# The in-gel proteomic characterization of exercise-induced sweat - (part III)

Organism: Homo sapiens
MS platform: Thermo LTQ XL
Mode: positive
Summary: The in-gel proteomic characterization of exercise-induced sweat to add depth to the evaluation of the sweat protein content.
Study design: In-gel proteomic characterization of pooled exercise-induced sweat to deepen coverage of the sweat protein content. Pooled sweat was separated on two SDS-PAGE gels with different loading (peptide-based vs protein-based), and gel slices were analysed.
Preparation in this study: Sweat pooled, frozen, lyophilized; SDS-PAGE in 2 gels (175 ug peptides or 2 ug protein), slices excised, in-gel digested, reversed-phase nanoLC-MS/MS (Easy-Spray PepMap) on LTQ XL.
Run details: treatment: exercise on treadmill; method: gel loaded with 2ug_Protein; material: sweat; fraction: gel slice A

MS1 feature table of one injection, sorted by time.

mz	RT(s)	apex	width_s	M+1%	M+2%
540.915	621	7.1e4	256	-	-
445.945	636	5.9e4	271	-	-
446.928	643	5.7e4	256	9	-
670.951	674	2.3e5	271	-	-
653.924	674	2.2e5	264	11	-
539.931	674	1.9e5	271	-	-
556.958	674	8.5e4	271	-	-
810.869	674	8.0e4	143	-	-
562.897	681	1.2e5	271	9	47
468.910	681	7.1e4	286	8	-
559.937	681	6.3e4	256	-	-
557.942	681	6.1e4	256	-	-
827.895	681	4.9e4	136	-	-
784.943	689	1.7e5	264	13	5
675.906	689	1.5e5	271	-	-
829.891	689	9.7e4	226	16	-
928.833	689	8.9e4	135	22	-
658.879	689	8.0e4	294	17	-
828.881	689	7.8e4	158	-	-
789.899	689	7.5e4	173	16	-
1054.898	689	7.3e4	121	22	41
1324.852	689	7.2e4	83	25	43
809.885	689	5.8e4	181	-	-
923.878	696	9.5e4	166	11	62
581.919	696	8.3e4	286	-	-
806.925	696	8.1e4	143	10	-
811.881	696	6.8e4	248	10	-
657.901	696	5.2e4	157	-	-
692.932	696	5.0e4	151	-	-
946.843	704	4.9e4	128	63	-
680.861	711	1.4e5	158	11	-
526.881	711	5.8e4	248	-	-
834.847	711	5.7e4	233	-	-
1329.807	711	4.9e4	91	32	48
586.875	719	6.6e4	328	-	-
968.826	719	5.2e4	120	-	-
692.855	719	4.9e4	120	22	15
598.868	726	9.2e4	168	-	-
816.836	726	8.9e4	105	12	-
662.856	726	5.4e4	169	19	-
462.893	749	4.7e4	169	-	-
660.875	785	6.0e4	191	-	-
734.843	791	4.8e4	153	20	-
430.913	799	7.5e4	146	-	-
560.870	806	9.6e4	131	-	-
424.896	812	9.0e4	161	-	-
696.847	820	5.5e4	131	-	-
559.293	1106	1.3e5	140	22	-
673.286	1106	1.1e5	148	-	-
767.273	1106	7.7e4	140	-	-
896.367	1114	1.1e5	66	86	-
569.248	1114	5.2e4	141	-	-
537.311	1121	5.1e5	140	24	4
581.268	1121	4.8e4	74	-	-
667.269	1129	1.3e5	148	-	-
553.275	1129	6.8e4	133	21	-
515.329	1136	3.8e6	140	24	3
402.245	1136	2.1e5	148	18	-
618.267	1136	5.6e4	81	82	-
385.219	1143	6.5e4	140	-	-
601.366	1150	6.0e4	157	-	-
564.766	1165	3.0e5	68	65	-
513.313	1165	1.8e5	76	23	18
814.404	1165	1.1e5	76	39	-
1128.527	1165	8.5e4	60	63	17
885.442	1165	7.5e4	76	40	-
676.386	1172	9.1e4	202	35	-
758.816	1172	9.0e4	45	82	-
628.340	1172	6.4e4	76	33	-
847.444	1180	5.9e4	128	34	-
658.842	1202	6.8e4	23	63	-
747.369	1210	1.4e5	46	76	-
498.582	1210	7.3e4	31	100	-
570.253	1218	4.7e4	46	-	-
533.263	1233	1.6e5	38	44	-
866.426	1233	9.4e4	46	35	14
1065.522	1233	9.3e4	38	51	-
686.286	1233	5.0e4	38	-	-
563.273	1241	5.5e4	45	43	-
845.435	1249	5.7e4	54	-	-
366.139	1256	5.5e4	179	15	-
657.234	1264	5.2e4	90	21	-
1045.563	1278	1.5e6	36	53	18
523.284	1278	1.3e6	36	49	-
758.415	1278	1.1e6	36	36	8
932.479	1278	6.7e5	36	47	12
661.362	1278	6.3e5	36	26	6
379.711	1278	4.7e5	36	33	-
845.447	1278	4.6e5	29	42	-
590.325	1278	3.9e5	36	25	-
423.227	1278	3.0e5	29	34	-
534.276	1278	1.8e5	29	55	-
489.277	1278	1.7e5	36	20	-
542.258	1278	1.3e5	36	65	-
1067.546	1278	1.2e5	21	55	-
535.264	1278	1.1e5	29	52	-
414.222	1278	9.3e4	29	-	-
376.193	1278	8.5e4	29	-	-
545.267	1278	7.8e4	21	-	-
906.365	1278	6.5e4	29	-	-
